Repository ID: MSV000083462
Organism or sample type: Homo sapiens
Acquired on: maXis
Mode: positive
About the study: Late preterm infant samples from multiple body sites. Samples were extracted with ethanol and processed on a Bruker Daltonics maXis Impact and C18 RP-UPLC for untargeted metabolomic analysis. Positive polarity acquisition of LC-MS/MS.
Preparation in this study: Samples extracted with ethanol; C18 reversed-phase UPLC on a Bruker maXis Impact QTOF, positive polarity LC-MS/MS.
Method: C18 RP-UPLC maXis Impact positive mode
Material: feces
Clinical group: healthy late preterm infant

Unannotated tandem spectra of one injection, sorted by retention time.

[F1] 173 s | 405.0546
mz=112.023 rel=15
mz=112.040 rel=23
mz=125.006 rel=46
mz=126.013 rel=77
mz=139.033 rel=14
mz=140.018 rel=18
mz=141.001 rel=11
mz=156.014 rel=100
mz=167.030 rel=31
mz=174.024 rel=15
mz=182.027 rel=21
mz=183.035 rel=31
mz=199.997 rel=19
mz=208.044 rel=11
mz=210.022 rel=11
mz=211.025 rel=15
mz=211.997 rel=12
mz=227.008 rel=50

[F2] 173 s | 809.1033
mz=126.013 rel=24
mz=139.033 rel=14
mz=156.024 rel=31
mz=167.029 rel=100
mz=201.046 rel=14
mz=210.023 rel=14
mz=211.028 rel=16
mz=227.008 rel=18
mz=241.041 rel=45
mz=277.026 rel=18
mz=285.015 rel=28
mz=324.063 rel=81
mz=352.057 rel=16
mz=368.054 rel=15
mz=396.048 rel=21
mz=414.059 rel=88
mz=415.062 rel=18
mz=809.105 rel=19

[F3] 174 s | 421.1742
mz=125.006 rel=3
mz=126.014 rel=2
mz=137.061 rel=5
mz=152.999 rel=4
mz=156.013 rel=2
mz=162.982 rel=3
mz=180.991 rel=5
mz=181.052 rel=3
mz=233.083 rel=6
mz=255.117 rel=5
mz=268.082 rel=3
mz=305.160 rel=7
mz=363.169 rel=50
mz=364.170 rel=6
mz=391.208 rel=2
mz=418.277 rel=2
mz=419.195 rel=4
mz=421.173 rel=100

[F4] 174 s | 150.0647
mz=77.040 rel=21
mz=95.050 rel=35
mz=105.037 rel=100
mz=106.039 rel=9

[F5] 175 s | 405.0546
mz=112.023 rel=15
mz=112.041 rel=23
mz=125.006 rel=46
mz=126.013 rel=85
mz=127.019 rel=11
mz=140.018 rel=18
mz=141.001 rel=13
mz=156.014 rel=100
mz=167.030 rel=29
mz=174.024 rel=15
mz=182.028 rel=19
mz=183.035 rel=30
mz=199.997 rel=16
mz=208.044 rel=12
mz=211.025 rel=16
mz=211.997 rel=12
mz=227.008 rel=41
mz=347.172 rel=19

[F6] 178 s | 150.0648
mz=77.040 rel=24
mz=95.050 rel=27
mz=105.036 rel=100
mz=106.040 rel=10

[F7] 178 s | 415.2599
mz=87.045 rel=5
mz=89.061 rel=100
mz=90.066 rel=3
mz=123.117 rel=9
mz=126.016 rel=4
mz=133.088 rel=88
mz=145.051 rel=15
mz=159.067 rel=7
mz=175.098 rel=3
mz=177.114 rel=21
mz=202.110 rel=46
mz=203.111 rel=4
mz=216.125 rel=22

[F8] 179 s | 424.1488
mz=137.061 rel=12
mz=143.050 rel=7
mz=151.078 rel=21
mz=152.996 rel=5
mz=175.076 rel=12
mz=180.992 rel=9
mz=184.075 rel=13
mz=189.094 rel=11
mz=192.104 rel=100
mz=193.109 rel=14
mz=206.120 rel=27
mz=231.058 rel=8
mz=249.070 rel=10
mz=272.063 rel=15
mz=282.128 rel=5
mz=313.146 rel=23
mz=344.190 rel=42
mz=345.192 rel=7

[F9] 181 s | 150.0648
mz=77.040 rel=15
mz=93.070 rel=3
mz=95.051 rel=42
mz=105.036 rel=100
mz=106.039 rel=4

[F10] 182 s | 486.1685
mz=131.087 rel=10
mz=145.103 rel=14
mz=147.118 rel=18
mz=157.105 rel=20
mz=159.119 rel=20
mz=199.150 rel=11
mz=249.166 rel=13
mz=253.198 rel=40
mz=267.178 rel=100
mz=268.181 rel=22
mz=271.208 rel=22
mz=299.151 rel=33
mz=307.157 rel=11
mz=342.193 rel=10
mz=397.119 rel=72
mz=398.123 rel=15
mz=440.158 rel=11
mz=486.170 rel=13

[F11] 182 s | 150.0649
mz=77.041 rel=25
mz=95.050 rel=29
mz=96.052 rel=5
mz=105.036 rel=100
mz=106.041 rel=8

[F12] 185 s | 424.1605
mz=100.041 rel=10
mz=106.067 rel=98
mz=126.014 rel=19
mz=128.054 rel=44
mz=147.093 rel=10
mz=156.013 rel=26
mz=174.060 rel=100
mz=175.087 rel=12
mz=180.994 rel=16
mz=189.072 rel=12
mz=191.088 rel=16
mz=193.026 rel=10
mz=206.084 rel=46
mz=223.037 rel=9
mz=233.095 rel=11
mz=267.177 rel=15
mz=307.115 rel=15
mz=424.156 rel=10

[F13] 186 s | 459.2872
mz=87.045 rel=10
mz=89.061 rel=97
mz=90.064 rel=5
mz=107.071 rel=5
mz=125.005 rel=11
mz=126.013 rel=7
mz=131.072 rel=4
mz=133.088 rel=100
mz=134.090 rel=6
mz=149.036 rel=3
mz=156.023 rel=5
mz=167.029 rel=9
mz=167.046 rel=5
mz=177.115 rel=24
mz=199.059 rel=5
mz=227.053 rel=5
mz=233.083 rel=4
mz=459.287 rel=4

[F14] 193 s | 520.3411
mz=87.046 rel=5
mz=89.061 rel=74
mz=90.065 rel=3
mz=107.072 rel=3
mz=131.072 rel=3
mz=133.088 rel=100
mz=134.091 rel=8
mz=175.099 rel=4
mz=177.115 rel=37
mz=178.118 rel=4
mz=221.142 rel=8
mz=503.315 rel=17
mz=504.317 rel=4

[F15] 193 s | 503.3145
mz=87.044 rel=8
mz=89.061 rel=86
mz=90.065 rel=4
mz=107.072 rel=4
mz=131.072 rel=4
mz=133.088 rel=100
mz=134.091 rel=6
mz=175.098 rel=3
mz=177.114 rel=28
mz=178.118 rel=4
mz=503.317 rel=4

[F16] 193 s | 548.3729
mz=89.062 rel=16
mz=126.023 rel=18
mz=133.087 rel=30
mz=177.114 rel=19
mz=181.051 rel=5
mz=233.081 rel=19
mz=251.182 rel=7
mz=331.210 rel=9
mz=333.225 rel=6
mz=337.110 rel=100
mz=338.112 rel=17
mz=349.219 rel=9
mz=367.235 rel=6
mz=476.253 rel=9
mz=492.252 rel=6
mz=503.312 rel=11
mz=510.258 rel=6
mz=548.371 rel=15

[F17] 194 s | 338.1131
mz=105.036 rel=28
mz=131.088 rel=28
mz=132.046 rel=43
mz=149.016 rel=25
mz=149.060 rel=27
mz=203.099 rel=29
mz=293.180 rel=23
mz=338.110 rel=100

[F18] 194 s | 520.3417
mz=87.046 rel=5
mz=89.061 rel=84
mz=90.065 rel=7
mz=103.041 rel=7
mz=126.018 rel=3
mz=131.073 rel=7
mz=133.088 rel=100
mz=134.092 rel=4
mz=175.103 rel=3
mz=177.115 rel=39
mz=178.118 rel=3
mz=219.104 rel=5
mz=221.141 rel=8
mz=309.196 rel=3
mz=337.108 rel=5
mz=416.195 rel=15
mz=503.314 rel=16
mz=517.232 rel=6

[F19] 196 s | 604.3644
mz=87.045 rel=19
mz=89.062 rel=49
mz=99.046 rel=17
mz=111.045 rel=26
mz=125.062 rel=12
mz=131.072 rel=12
mz=133.088 rel=100
mz=137.061 rel=8
mz=155.073 rel=38
mz=173.082 rel=12
mz=175.099 rel=12
mz=177.114 rel=34
mz=261.137 rel=8
mz=305.165 rel=13
mz=349.192 rel=9
mz=587.337 rel=56
mz=588.342 rel=17
mz=604.363 rel=9

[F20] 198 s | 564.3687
mz=87.046 rel=4
mz=89.061 rel=56
mz=131.071 rel=5
mz=133.088 rel=100
mz=134.091 rel=8
mz=175.099 rel=4
mz=177.115 rel=48
mz=178.118 rel=4
mz=221.142 rel=10
mz=265.168 rel=4
mz=547.343 rel=21
mz=548.342 rel=6
mz=564.368 rel=5

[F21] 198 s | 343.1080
mz=85.030 rel=6
mz=95.087 rel=4
mz=105.035 rel=19
mz=140.048 rel=12
mz=153.056 rel=7
mz=155.071 rel=3
mz=163.077 rel=22
mz=171.068 rel=4
mz=181.052 rel=100
mz=182.055 rel=10
mz=239.130 rel=5

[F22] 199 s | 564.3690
mz=87.046 rel=7
mz=89.061 rel=72
mz=90.065 rel=4
mz=107.071 rel=3
mz=131.073 rel=4
mz=133.088 rel=100
mz=134.092 rel=8
mz=175.100 rel=3
mz=177.115 rel=41
mz=221.143 rel=9
mz=337.113 rel=3
mz=547.341 rel=18
mz=548.344 rel=6
mz=564.364 rel=3

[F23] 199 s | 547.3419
mz=87.046 rel=8
mz=89.061 rel=84
mz=90.066 rel=8
mz=126.024 rel=15
mz=131.070 rel=8
mz=133.088 rel=100
mz=134.090 rel=8
mz=177.115 rel=36
mz=221.141 rel=7
mz=233.080 rel=12
mz=267.164 rel=9
mz=315.215 rel=7
mz=333.226 rel=27
mz=337.110 rel=91
mz=338.112 rel=19
mz=351.240 rel=10
mz=458.244 rel=15
mz=476.252 rel=12

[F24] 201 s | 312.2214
mz=85.030 rel=17
mz=105.035 rel=43
mz=149.062 rel=100
mz=150.065 rel=5
mz=151.039 rel=4
mz=211.079 rel=4
mz=312.220 rel=5

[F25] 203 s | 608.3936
mz=87.045 rel=4
mz=89.061 rel=47
mz=131.072 rel=4
mz=133.087 rel=100
mz=134.091 rel=7
mz=175.099 rel=6
mz=177.114 rel=48
mz=178.118 rel=4
mz=221.141 rel=10
mz=265.167 rel=5
mz=267.159 rel=4
mz=309.195 rel=3
mz=591.367 rel=28
mz=592.370 rel=8
mz=608.391 rel=10

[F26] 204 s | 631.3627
mz=87.045 rel=5
mz=89.061 rel=12
mz=111.044 rel=5
mz=125.061 rel=4
mz=126.056 rel=7
mz=133.087 rel=23
mz=138.058 rel=9
mz=155.070 rel=8
mz=168.066 rel=5
mz=177.114 rel=7
mz=186.079 rel=4
mz=204.089 rel=11
mz=221.141 rel=3
mz=548.293 rel=7
mz=549.293 rel=3
mz=628.333 rel=4
mz=629.222 rel=4
mz=629.325 rel=100

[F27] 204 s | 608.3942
mz=87.045 rel=4
mz=89.061 rel=58
mz=90.065 rel=3
mz=131.071 rel=5
mz=133.087 rel=100
mz=134.090 rel=6
mz=175.099 rel=6
mz=177.114 rel=42
mz=178.118 rel=4
mz=221.141 rel=8
mz=265.167 rel=4
mz=267.159 rel=7
mz=591.367 rel=22
mz=592.372 rel=8
mz=608.393 rel=9

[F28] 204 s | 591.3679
mz=87.045 rel=7
mz=89.061 rel=80
mz=90.063 rel=4
mz=131.072 rel=5
mz=133.087 rel=100
mz=134.091 rel=9
mz=175.099 rel=3
mz=177.114 rel=35
mz=221.141 rel=3

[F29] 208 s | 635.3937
mz=87.045 rel=5
mz=89.061 rel=57
mz=103.040 rel=3
mz=131.071 rel=5
mz=133.087 rel=100
mz=134.092 rel=8
mz=175.098 rel=6
mz=177.114 rel=33
mz=221.140 rel=6
mz=635.396 rel=4

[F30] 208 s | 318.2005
mz=73.030 rel=20
mz=89.061 rel=42
mz=102.070 rel=7
mz=105.035 rel=36
mz=106.039 rel=32
mz=121.069 rel=8
mz=133.088 rel=17
mz=147.045 rel=7
mz=149.062 rel=100
mz=150.065 rel=72
mz=165.021 rel=9
mz=167.035 rel=45
mz=177.116 rel=7
mz=227.122 rel=7
mz=240.090 rel=10
mz=241.100 rel=18
mz=256.101 rel=11
mz=283.107 rel=8

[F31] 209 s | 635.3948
mz=87.046 rel=7
mz=89.061 rel=82
mz=90.065 rel=5
mz=131.072 rel=5
mz=133.088 rel=100
mz=134.090 rel=6
mz=149.064 rel=4
mz=175.098 rel=6
mz=177.113 rel=29
mz=178.118 rel=5
mz=204.092 rel=5
mz=291.123 rel=5
mz=321.135 rel=11
mz=338.118 rel=4
mz=497.158 rel=4
mz=632.263 rel=5
mz=632.367 rel=5
mz=635.391 rel=5

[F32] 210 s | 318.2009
mz=73.030 rel=4
mz=89.062 rel=5
mz=95.085 rel=5
mz=105.035 rel=44
mz=106.039 rel=20
mz=119.051 rel=3
mz=123.046 rel=5
mz=133.102 rel=6
mz=147.043 rel=5
mz=149.061 rel=100
mz=150.065 rel=73
mz=151.069 rel=6
mz=157.105 rel=4
mz=165.019 rel=4
mz=167.036 rel=12
mz=181.052 rel=3
mz=193.088 rel=4
mz=302.220 rel=3

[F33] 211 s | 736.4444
mz=87.046 rel=20
mz=89.061 rel=56
mz=99.045 rel=15
mz=111.046 rel=15
mz=125.061 rel=10
mz=131.072 rel=12
mz=133.088 rel=100
mz=134.091 rel=9
mz=154.124 rel=12
mz=155.073 rel=30
mz=173.083 rel=11
mz=175.099 rel=10
mz=177.114 rel=38
mz=199.099 rel=11
mz=305.165 rel=9
mz=719.417 rel=48
mz=720.422 rel=16
mz=736.446 rel=26

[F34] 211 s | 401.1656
mz=105.035 rel=19
mz=159.084 rel=20
mz=163.077 rel=16
mz=167.073 rel=67
mz=187.074 rel=14
mz=205.090 rel=13
mz=211.097 rel=100
mz=217.087 rel=53
mz=229.093 rel=16
mz=245.073 rel=36
mz=247.103 rel=31
mz=263.085 rel=30
mz=272.156 rel=32
mz=291.104 rel=15
mz=293.084 rel=15
mz=315.090 rel=47
mz=330.114 rel=24
mz=383.166 rel=40

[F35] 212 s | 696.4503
mz=87.046 rel=6
mz=89.061 rel=53
mz=90.065 rel=3
mz=131.072 rel=6
mz=133.088 rel=100
mz=134.091 rel=7
mz=175.099 rel=5
mz=177.115 rel=45
mz=221.141 rel=10
mz=265.169 rel=4
mz=309.195 rel=3
mz=353.223 rel=3
mz=679.424 rel=21
mz=680.427 rel=8
mz=696.451 rel=18

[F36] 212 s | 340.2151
mz=58.046 rel=9
mz=73.031 rel=41
mz=80.056 rel=12
mz=87.048 rel=6
mz=89.062 rel=100
mz=102.070 rel=22
mz=105.035 rel=91
mz=133.088 rel=44
mz=149.062 rel=8
mz=162.069 rel=11
mz=163.077 rel=81
mz=164.083 rel=7
mz=177.114 rel=13
mz=181.053 rel=16
mz=235.145 rel=7
mz=263.081 rel=7
mz=281.191 rel=7
mz=338.113 rel=13

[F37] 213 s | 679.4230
mz=87.046 rel=7
mz=89.061 rel=80
mz=103.042 rel=7
mz=131.072 rel=6
mz=133.088 rel=100
mz=134.090 rel=4
mz=154.125 rel=5
mz=175.097 rel=7
mz=177.115 rel=40
mz=178.117 rel=5
mz=221.142 rel=10
mz=255.116 rel=6
mz=301.120 rel=12
mz=337.110 rel=59
mz=338.112 rel=13
mz=365.142 rel=98
mz=366.145 rel=22
mz=367.145 rel=3

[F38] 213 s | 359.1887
mz=89.061 rel=15
mz=105.035 rel=55
mz=133.087 rel=19
mz=147.047 rel=11
mz=161.064 rel=10
mz=162.070 rel=18
mz=163.078 rel=80
mz=174.074 rel=11
mz=196.087 rel=12
mz=207.057 rel=24
mz=218.101 rel=12
mz=233.070 rel=14
mz=251.082 rel=30
mz=277.097 rel=19
mz=315.161 rel=12
mz=321.127 rel=13
mz=337.175 rel=25
mz=359.188 rel=100

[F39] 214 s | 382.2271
mz=69.035 rel=10
mz=78.041 rel=6
mz=83.049 rel=8
mz=87.046 rel=31
mz=89.061 rel=40
mz=99.046 rel=17
mz=111.045 rel=22
mz=113.060 rel=6
mz=121.065 rel=6
mz=122.066 rel=12
mz=129.057 rel=7
mz=133.089 rel=24
mz=137.061 rel=7
mz=149.062 rel=7
mz=150.066 rel=13
mz=155.073 rel=17
mz=248.144 rel=100
mz=249.145 rel=19

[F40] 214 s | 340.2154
mz=89.062 rel=4
mz=105.035 rel=96
mz=109.065 rel=4
mz=121.067 rel=5
mz=133.090 rel=6
mz=135.122 rel=4
mz=140.062 rel=5
mz=147.047 rel=5
mz=149.068 rel=4
mz=153.059 rel=5
mz=155.111 rel=6
mz=161.098 rel=4
mz=163.078 rel=100
mz=177.092 rel=4
mz=181.051 rel=9
mz=253.158 rel=5
mz=267.164 rel=7
mz=338.113 rel=15

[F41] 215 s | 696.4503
mz=87.047 rel=14
mz=89.061 rel=44
mz=90.067 rel=6
mz=103.040 rel=15
mz=126.058 rel=5
mz=131.073 rel=12
mz=133.089 rel=100
mz=134.092 rel=6
mz=175.098 rel=6
mz=177.114 rel=41
mz=178.116 rel=6
mz=204.090 rel=10
mz=211.171 rel=8
mz=221.138 rel=5
mz=395.212 rel=11
mz=679.420 rel=15
mz=680.426 rel=10
mz=696.450 rel=16

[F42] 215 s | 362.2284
mz=58.044 rel=8
mz=71.051 rel=5
mz=73.030 rel=59
mz=80.056 rel=12
mz=87.046 rel=14
mz=89.061 rel=100
mz=90.064 rel=6
mz=102.069 rel=20
mz=105.035 rel=47
mz=107.050 rel=4
mz=107.070 rel=5
mz=121.067 rel=6
mz=124.081 rel=7
mz=133.087 rel=59
mz=134.091 rel=6
mz=163.078 rel=51
mz=164.081 rel=8
mz=177.116 rel=14

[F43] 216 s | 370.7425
mz=73.030 rel=13
mz=87.046 rel=11
mz=89.061 rel=100
mz=102.069 rel=11
mz=109.102 rel=26
mz=119.088 rel=12
mz=123.119 rel=7
mz=124.082 rel=11
mz=133.088 rel=59
mz=135.119 rel=33
mz=137.097 rel=12
mz=151.042 rel=7
mz=151.115 rel=9
mz=151.150 rel=11
mz=175.151 rel=19
mz=177.114 rel=19
mz=193.161 rel=32
mz=211.173 rel=24

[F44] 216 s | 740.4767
mz=87.046 rel=8
mz=89.061 rel=47
mz=131.072 rel=7
mz=133.088 rel=100
mz=134.091 rel=7
mz=175.099 rel=6
mz=177.115 rel=47
mz=178.117 rel=4
mz=221.141 rel=13
mz=265.170 rel=5
mz=309.197 rel=3
mz=397.250 rel=3
mz=723.449 rel=22
mz=724.453 rel=8
mz=740.477 rel=24

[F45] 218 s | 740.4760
mz=89.061 rel=52
mz=103.040 rel=16
mz=131.071 rel=9
mz=133.087 rel=100
mz=134.091 rel=8
mz=175.098 rel=7
mz=177.114 rel=52
mz=178.116 rel=8
mz=181.050 rel=12
mz=221.139 rel=12
mz=301.120 rel=8
mz=303.137 rel=10
mz=315.142 rel=10
mz=418.152 rel=10
mz=436.163 rel=11
mz=723.452 rel=16
mz=724.458 rel=9
mz=740.473 rel=15

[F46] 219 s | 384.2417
mz=58.045 rel=5
mz=73.031 rel=27
mz=80.056 rel=18
mz=87.047 rel=12
mz=89.061 rel=100
mz=90.064 rel=4
mz=102.070 rel=34
mz=107.071 rel=6
mz=111.072 rel=4
mz=117.091 rel=4
mz=124.082 rel=13
mz=133.087 rel=66
mz=134.093 rel=4
mz=149.059 rel=6
mz=149.101 rel=5
mz=177.113 rel=17
mz=181.051 rel=5
mz=183.151 rel=5

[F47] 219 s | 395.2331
mz=73.029 rel=15
mz=80.056 rel=9
mz=87.046 rel=11
mz=89.061 rel=100
mz=102.070 rel=11
mz=124.082 rel=9
mz=125.006 rel=8
mz=126.013 rel=7
mz=133.088 rel=93
mz=144.079 rel=7
mz=156.025 rel=5
mz=177.115 rel=34
mz=183.033 rel=5
mz=199.995 rel=6
mz=227.008 rel=12
mz=246.023 rel=12
mz=262.158 rel=6
mz=331.174 rel=5

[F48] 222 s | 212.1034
mz=77.041 rel=7
mz=95.051 rel=9
mz=105.036 rel=100
mz=106.039 rel=10
mz=149.062 rel=54
mz=150.066 rel=6

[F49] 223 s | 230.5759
mz=77.040 rel=5
mz=95.051 rel=9
mz=105.036 rel=100
mz=106.039 rel=11
mz=149.062 rel=51
mz=150.066 rel=7
mz=160.994 rel=10
mz=163.031 rel=4
mz=179.005 rel=21
mz=197.016 rel=34
mz=215.026 rel=49
mz=216.030 rel=5

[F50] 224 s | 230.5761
mz=77.041 rel=8
mz=95.051 rel=12
mz=105.036 rel=100
mz=106.039 rel=11
mz=119.004 rel=3
mz=145.020 rel=3
mz=149.062 rel=51
mz=150.066 rel=6
mz=160.994 rel=11
mz=163.030 rel=6
mz=179.005 rel=25
mz=181.041 rel=3
mz=197.015 rel=49
mz=198.020 rel=4
mz=215.026 rel=75
mz=216.030 rel=6

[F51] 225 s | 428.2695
mz=73.030 rel=25
mz=80.056 rel=15
mz=87.045 rel=14
mz=89.062 rel=100
mz=90.065 rel=8
mz=102.070 rel=25
mz=105.035 rel=25
mz=124.083 rel=22
mz=133.088 rel=75
mz=134.090 rel=6
mz=146.096 rel=12
mz=149.062 rel=8
mz=155.102 rel=9
mz=177.115 rel=23
mz=233.083 rel=11
mz=255.217 rel=6
mz=273.075 rel=9
mz=425.231 rel=6

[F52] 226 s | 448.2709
mz=89.061 rel=82
mz=102.070 rel=13
mz=106.068 rel=12
mz=114.039 rel=12
mz=133.088 rel=100
mz=144.080 rel=18
mz=160.045 rel=45
mz=177.115 rel=51
mz=201.070 rel=15
mz=221.141 rel=17
mz=233.079 rel=21
mz=234.086 rel=14
mz=235.088 rel=14
mz=251.085 rel=19
mz=277.101 rel=21
mz=321.128 rel=14
mz=333.097 rel=16
mz=425.232 rel=21

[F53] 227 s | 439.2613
mz=73.030 rel=8
mz=80.056 rel=6
mz=87.046 rel=7
mz=89.061 rel=63
mz=102.069 rel=13
mz=124.083 rel=7
mz=133.088 rel=57
mz=144.078 rel=7
mz=149.062 rel=13
mz=160.045 rel=13
mz=177.115 rel=28
mz=221.139 rel=6
mz=231.101 rel=8
mz=233.082 rel=100
mz=299.145 rel=17
mz=300.148 rel=8
mz=333.094 rel=5
mz=385.245 rel=5

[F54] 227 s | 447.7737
mz=89.061 rel=75
mz=106.067 rel=29
mz=114.039 rel=31
mz=133.088 rel=100
mz=145.104 rel=22
mz=157.102 rel=25
mz=160.046 rel=98
mz=177.114 rel=62
mz=201.068 rel=31
mz=211.151 rel=23
mz=213.168 rel=21
mz=233.080 rel=24
mz=235.086 rel=26
mz=251.087 rel=30
mz=265.198 rel=29
mz=277.104 rel=22
mz=333.094 rel=44
mz=425.230 rel=31

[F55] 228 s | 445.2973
mz=89.061 rel=7
mz=103.040 rel=3
mz=106.067 rel=4
mz=133.088 rel=7
mz=149.061 rel=6
mz=157.104 rel=4
mz=160.045 rel=8
mz=174.060 rel=3
mz=177.114 rel=5
mz=211.150 rel=3
mz=213.167 rel=3
mz=233.082 rel=100
mz=233.118 rel=6
mz=234.087 rel=11
mz=265.202 rel=3

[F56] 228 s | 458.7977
mz=73.031 rel=9
mz=80.056 rel=9
mz=87.045 rel=14
mz=89.062 rel=100
mz=102.070 rel=19
mz=124.082 rel=15
mz=133.088 rel=100
mz=144.079 rel=9
mz=155.102 rel=9
mz=177.115 rel=40
mz=221.139 rel=12
mz=233.083 rel=32
mz=247.060 rel=8
mz=249.150 rel=8
mz=251.166 rel=79
mz=283.176 rel=9
mz=367.232 rel=9
mz=457.243 rel=12

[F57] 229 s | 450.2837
mz=73.031 rel=27
mz=80.057 rel=20
mz=87.046 rel=14
mz=89.062 rel=100
mz=102.070 rel=31
mz=106.067 rel=19
mz=114.040 rel=10
mz=124.083 rel=24
mz=133.088 rel=85
mz=155.102 rel=6
mz=160.046 rel=42
mz=173.074 rel=6
mz=177.115 rel=27
mz=201.069 rel=17
mz=213.068 rel=7
mz=259.076 rel=6
mz=333.095 rel=17
mz=447.744 rel=7

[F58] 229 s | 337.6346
mz=87.029 rel=19
mz=106.067 rel=67
mz=114.039 rel=44
mz=118.067 rel=14
mz=128.055 rel=21
mz=132.084 rel=9
mz=146.062 rel=11
mz=147.093 rel=12
mz=160.046 rel=100
mz=173.072 rel=9
mz=174.060 rel=23
mz=175.090 rel=13
mz=189.071 rel=10
mz=201.071 rel=26
mz=259.076 rel=12
mz=307.119 rel=9
mz=324.140 rel=10
mz=333.095 rel=9

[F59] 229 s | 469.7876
mz=87.045 rel=9
mz=89.061 rel=66
mz=102.069 rel=13
mz=124.083 rel=9
mz=133.088 rel=100
mz=144.080 rel=23
mz=166.092 rel=11
mz=177.115 rel=46
mz=207.056 rel=7
mz=218.103 rel=8
mz=221.141 rel=10
mz=233.079 rel=8
mz=240.116 rel=6
mz=251.085 rel=13
mz=261.113 rel=11
mz=262.129 rel=9
mz=277.100 rel=12
mz=447.247 rel=12

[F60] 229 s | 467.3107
mz=87.046 rel=7
mz=89.062 rel=61
mz=102.070 rel=8
mz=124.083 rel=12
mz=131.072 rel=7
mz=133.088 rel=100
mz=144.080 rel=13
mz=174.072 rel=6
mz=177.115 rel=36
mz=196.089 rel=6
mz=221.143 rel=11
mz=233.075 rel=9
mz=240.116 rel=8
mz=251.086 rel=11
mz=277.101 rel=9
mz=321.128 rel=6
mz=344.179 rel=14
mz=447.245 rel=10

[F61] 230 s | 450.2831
mz=73.031 rel=29
mz=80.057 rel=15
mz=87.046 rel=20
mz=89.062 rel=100
mz=102.070 rel=29
mz=106.066 rel=23
mz=114.040 rel=30
mz=124.083 rel=19
mz=133.088 rel=68
mz=146.063 rel=9
mz=160.045 rel=67
mz=173.072 rel=10
mz=177.114 rel=21
mz=201.069 rel=22
mz=213.068 rel=10
mz=259.076 rel=19
mz=275.204 rel=11
mz=333.096 rel=26

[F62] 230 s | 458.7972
mz=73.031 rel=13
mz=80.056 rel=26
mz=87.047 rel=14
mz=89.062 rel=90
mz=90.066 rel=7
mz=102.068 rel=18
mz=103.042 rel=8
mz=124.083 rel=28
mz=133.088 rel=100
mz=146.095 rel=9
mz=155.102 rel=8
mz=157.102 rel=8
mz=177.116 rel=33
mz=178.120 rel=9
mz=221.142 rel=9
mz=233.082 rel=58
mz=249.149 rel=13
mz=251.166 rel=43

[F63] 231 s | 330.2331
mz=67.056 rel=4
mz=105.035 rel=24
mz=109.103 rel=77
mz=110.107 rel=5
mz=127.114 rel=20
mz=137.062 rel=6
mz=144.104 rel=9
mz=149.062 rel=100
mz=150.065 rel=6
mz=213.105 rel=6
mz=226.076 rel=9
mz=229.102 rel=4
mz=240.093 rel=7
mz=241.101 rel=25
mz=255.116 rel=6
mz=271.157 rel=3
mz=283.112 rel=9
mz=330.233 rel=28

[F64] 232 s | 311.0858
mz=92.051 rel=22
mz=108.046 rel=37
mz=110.062 rel=3
mz=127.052 rel=4
mz=141.055 rel=4
mz=154.064 rel=12
mz=155.071 rel=8
mz=156.014 rel=41
mz=156.079 rel=100
mz=157.082 rel=6
mz=173.061 rel=8
mz=218.026 rel=7
mz=230.083 rel=5
mz=245.107 rel=12
mz=311.086 rel=17

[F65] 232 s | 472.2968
mz=58.045 rel=6
mz=73.031 rel=25
mz=80.056 rel=26
mz=87.047 rel=13
mz=89.061 rel=100
mz=102.069 rel=34
mz=124.083 rel=30
mz=133.088 rel=100
mz=146.097 rel=10
mz=155.102 rel=11
mz=177.116 rel=31
mz=221.142 rel=7
mz=233.079 rel=6
mz=233.158 rel=11
mz=261.116 rel=8
mz=275.169 rel=8
mz=293.182 rel=6
mz=470.326 rel=8

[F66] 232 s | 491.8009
mz=87.044 rel=7
mz=89.061 rel=74
mz=102.070 rel=16
mz=124.084 rel=18
mz=131.072 rel=7
mz=133.087 rel=100
mz=144.079 rel=16
mz=155.101 rel=6
mz=166.092 rel=10
mz=177.114 rel=57
mz=218.104 rel=9
mz=221.142 rel=13
mz=240.114 rel=11
mz=251.083 rel=10
mz=262.126 rel=6
mz=277.098 rel=12
mz=469.259 rel=15
mz=469.761 rel=5

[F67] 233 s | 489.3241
mz=87.045 rel=13
mz=89.061 rel=81
mz=102.069 rel=15
mz=124.082 rel=16
mz=131.073 rel=11
mz=133.088 rel=100
mz=134.090 rel=13
mz=144.079 rel=32
mz=166.092 rel=10
mz=177.115 rel=60
mz=221.142 rel=10
mz=233.078 rel=12
mz=240.115 rel=10
mz=251.082 rel=8
mz=262.129 rel=10
mz=277.100 rel=17
mz=469.249 rel=10
mz=486.315 rel=15

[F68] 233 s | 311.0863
mz=92.051 rel=22
mz=108.046 rel=37
mz=110.062 rel=4
mz=127.052 rel=4
mz=141.055 rel=4
mz=149.062 rel=3
mz=154.064 rel=12
mz=155.071 rel=8
mz=156.014 rel=38
mz=156.079 rel=100
mz=157.082 rel=6
mz=173.061 rel=8
mz=218.027 rel=7
mz=230.084 rel=4
mz=245.108 rel=10
mz=311.087 rel=15

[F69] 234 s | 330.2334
mz=67.057 rel=6
mz=85.030 rel=7
mz=105.035 rel=23
mz=109.103 rel=100
mz=110.107 rel=6
mz=127.114 rel=36
mz=144.104 rel=11
mz=149.062 rel=91
mz=150.066 rel=6
mz=241.100 rel=5
mz=255.117 rel=10
mz=271.156 rel=5
mz=330.233 rel=44

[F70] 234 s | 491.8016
mz=58.044 rel=7
mz=73.031 rel=17
mz=80.057 rel=11
mz=87.046 rel=12
mz=89.062 rel=97
mz=90.065 rel=8
mz=102.070 rel=25
mz=103.040 rel=7
mz=111.076 rel=8
mz=124.082 rel=28
mz=131.074 rel=5
mz=133.088 rel=100
mz=155.102 rel=7
mz=177.116 rel=33
mz=221.121 rel=13
mz=241.136 rel=6
mz=303.094 rel=9
mz=475.179 rel=8

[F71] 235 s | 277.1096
mz=91.057 rel=3
mz=95.051 rel=2
mz=103.056 rel=2
mz=105.034 rel=2
mz=119.082 rel=5
mz=120.082 rel=4
mz=121.066 rel=10
mz=165.091 rel=2
mz=179.001 rel=2
mz=201.052 rel=2
mz=201.081 rel=5
mz=202.088 rel=3
mz=211.079 rel=2
mz=214.162 rel=3
mz=215.025 rel=3
mz=230.120 rel=3
mz=232.175 rel=3
mz=277.109 rel=100

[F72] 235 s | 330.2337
mz=67.057 rel=8
mz=81.072 rel=3
mz=85.031 rel=7
mz=105.035 rel=22
mz=109.103 rel=100
mz=110.106 rel=7
mz=127.114 rel=33
mz=144.104 rel=11
mz=149.062 rel=92
mz=150.065 rel=6
mz=241.101 rel=6
mz=255.118 rel=6
mz=271.158 rel=4
mz=283.112 rel=4
mz=330.233 rel=40

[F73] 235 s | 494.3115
mz=73.030 rel=25
mz=80.057 rel=15
mz=87.046 rel=15
mz=89.061 rel=82
mz=102.070 rel=27
mz=124.083 rel=27
mz=131.072 rel=8
mz=133.088 rel=100
mz=134.093 rel=9
mz=146.097 rel=8
mz=159.119 rel=7
mz=177.116 rel=37
mz=211.151 rel=7
mz=241.135 rel=11
mz=269.135 rel=8
mz=297.223 rel=10
mz=468.245 rel=10
mz=475.179 rel=11

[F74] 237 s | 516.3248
mz=73.031 rel=16
mz=80.057 rel=15
mz=87.046 rel=14
mz=89.062 rel=89
mz=102.070 rel=40
mz=109.104 rel=14
mz=119.087 rel=7
mz=124.083 rel=23
mz=133.089 rel=100
mz=135.120 rel=16
mz=137.098 rel=7
mz=146.097 rel=8
mz=155.102 rel=12
mz=175.151 rel=10
mz=177.115 rel=34
mz=193.162 rel=22
mz=211.172 rel=23
mz=513.285 rel=10
